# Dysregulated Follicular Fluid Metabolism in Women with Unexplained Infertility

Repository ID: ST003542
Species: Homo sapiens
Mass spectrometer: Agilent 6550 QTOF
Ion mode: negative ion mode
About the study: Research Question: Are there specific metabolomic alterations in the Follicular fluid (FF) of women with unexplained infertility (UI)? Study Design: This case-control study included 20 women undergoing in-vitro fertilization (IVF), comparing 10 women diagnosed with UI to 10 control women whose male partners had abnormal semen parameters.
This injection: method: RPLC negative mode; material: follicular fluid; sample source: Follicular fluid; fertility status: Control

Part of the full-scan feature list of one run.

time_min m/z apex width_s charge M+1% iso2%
5.57 435.142 2.1e3 45 - - -
5.57 281.060 1.7e3 81 - - -
5.57 563.192 1.7e3 24 - - -
5.57 348.991 1.5e3 29 - - -
5.57 399.001 1.3e3 25 - - -
5.57 364.989 1.3e3 25 - - -
5.57 290.987 1.2e3 17 - - -
5.57 388.989 1.2e3 45 - - -
5.57 280.981 1.2e3 16 - - -
5.57 600.990 1.1e3 58 - - -
5.57 446.999 1.0e3 36 - - -
5.57 174.920 8.6e2 55 - - -
5.57 166.993 8.3e2 61 - - -
5.57 556.152 8.1e2 24 - - -
5.57 565.194 7.8e2 19 - - -
5.57 602.990 7.7e2 19 - - -
5.57 197.001 6.8e2 22 - - -
5.62 223.845 2.9e3 169 - - -
5.62 519.055 2.6e3 15 1 36 28
5.62 463.076 2.5e3 23 - - -
5.62 541.212 1.6e3 24 1 38 51
5.62 374.989 1.5e3 54 - - -
5.62 300.991 1.4e3 30 - - -
5.62 344.991 1.3e3 39 - - -
5.62 873.398 1.0e3 15 1 57 -
5.62 499.048 1.0e3 13 - - -
5.62 345.145 9.5e2 41 - - -
5.62 236.992 8.8e2 27 - - -
5.62 409.177 8.8e2 21 - - -
5.62 809.240 8.3e2 29 1 64 -
5.62 596.971 8.1e2 18 - - -
5.62 146.986 7.7e2 29 - - -
5.62 553.134 7.2e2 43 - - -
5.62 259.530 6.6e2 17 - - -
5.62 196.984 6.2e2 35 - - -
5.62 529.064 6.1e2 33 - - -
5.62 544.030 6.1e2 16 - - -
5.66 495.020 1.7e3 51 - - -
5.66 352.990 1.3e3 38 - - -
5.66 493.017 1.3e3 45 - - -
